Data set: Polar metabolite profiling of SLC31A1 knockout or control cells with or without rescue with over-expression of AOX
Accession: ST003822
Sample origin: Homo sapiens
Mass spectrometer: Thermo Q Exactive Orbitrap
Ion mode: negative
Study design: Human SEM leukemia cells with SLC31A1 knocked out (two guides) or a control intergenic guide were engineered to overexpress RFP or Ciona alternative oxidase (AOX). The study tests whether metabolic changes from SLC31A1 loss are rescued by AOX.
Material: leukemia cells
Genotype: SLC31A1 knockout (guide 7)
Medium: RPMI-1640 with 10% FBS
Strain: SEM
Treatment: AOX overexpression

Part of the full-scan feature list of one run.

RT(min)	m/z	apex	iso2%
11.38	165.041	2.9e7	-
11.38	209.031	1.6e7	-
11.38	129.019	1.8e6	-
11.38	147.030	1.7e6	-
11.40	88.988	6.8e7	-
11.40	307.012	4.4e6	3
11.40	166.044	1.7e6	-
11.40	148.955	1.6e6	-
11.43	220.940	4.8e6	-
11.48	88.988	6.7e7	-
11.63	88.988	3.1e7	-
11.63	145.015	2.3e6	-
11.78	442.018	2.0e6	3
11.81	94.981	4.4e6	-
11.89	191.020	8.2e6	-
11.89	155.000	5.4e6	-
11.89	152.989	4.3e6	-
11.91	197.987	1.5e8	4
11.91	153.997	8.5e7	-
11.91	123.999	1.1e7	4
11.91	106.996	5.5e6	-
11.91	155.993	3.8e6	-
11.91	122.991	1.7e6	-
11.94	94.981	4.1e6	-
12.02	333.047	1.5e6	-
12.04	94.981	4.6e6	-
12.04	169.992	1.6e6	6
12.09	381.049	2.9e6	-
12.11	337.042	2.3e6	-
12.17	129.020	2.6e6	-
12.19	319.032	1.9e6	-
12.43	94.981	4.5e6	-
12.50	116.983	3.3e6	-
12.55	337.042	4.9e6	-
12.68	347.027	1.0e7	3
12.76	189.004	3.9e6	-
12.89	94.981	4.0e6	-
12.99	337.042	3.6e6	2
13.09	127.004	4.0e6	-
13.30	94.981	4.0e6	-
13.35	320.063	4.0e6	2
13.35	302.052	2.0e6	2
13.69	347.027	3.2e6	3
14.13	173.105	1.7e6	-
14.31	94.981	3.5e6	-
14.59	94.981	3.5e6	-
14.67	410.961	5.5e6	8
14.85	94.981	3.2e6	-
15.03	94.981	3.4e6	-
15.24	94.981	3.4e6	-
15.55	94.981	3.2e6	-
15.83	94.981	3.3e6	-
16.38	94.981	3.2e6	-
16.53	94.981	3.3e6	-
16.90	94.981	3.1e6	-
17.13	94.981	3.1e6	-
17.23	94.981	2.9e6	-
17.47	94.981	3.0e6	-
17.62	94.981	3.6e6	-
17.82	122.968	3.3e7	-
17.82	269.959	3.3e6	-
17.82	309.951	2.0e6	-
17.85	94.981	4.3e6	-
17.85	202.953	2.3e6	-
17.87	228.932	7.5e7	-
17.87	294.904	4.2e7	-
17.87	204.971	4.4e6	-
17.87	270.942	3.2e6	-
17.87	203.987	2.1e6	-
17.87	187.956	1.9e6	-
17.89	334.897	4.7e7	-
17.89	268.925	2.2e7	-
17.89	440.861	2.1e7	-
17.89	347.886	1.8e7	-
17.89	506.832	1.3e7	-
17.89	612.800	1.3e7	-
17.89	310.935	2.7e6	-
17.89	293.920	2.2e6	-
17.89	376.907	2.1e6	-
17.89	416.900	1.9e6	-
17.89	359.892	1.8e6	-
17.89	162.960	8.5e7	-
17.89	188.940	3.0e7	2
17.89	100.986	1.0e7	-
17.89	824.730	8.3e6	-
17.89	145.984	3.2e6	-
17.89	80.012	2.8e6	-
17.89	314.900	2.2e6	-
17.89	229.935	1.8e6	-
17.89	295.907	1.6e6	-
17.89	96.988	1.6e6	-
17.92	400.869	5.0e7	-
17.92	546.825	8.2e6	-
17.92	718.765	6.4e6	-
17.92	930.695	4.2e6	-
17.92	665.781	3.8e6	-
17.92	559.816	3.4e6	-
17.92	738.760	3.3e6	-
17.92	632.796	3.1e6	-
17.92	685.780	3.0e6	-
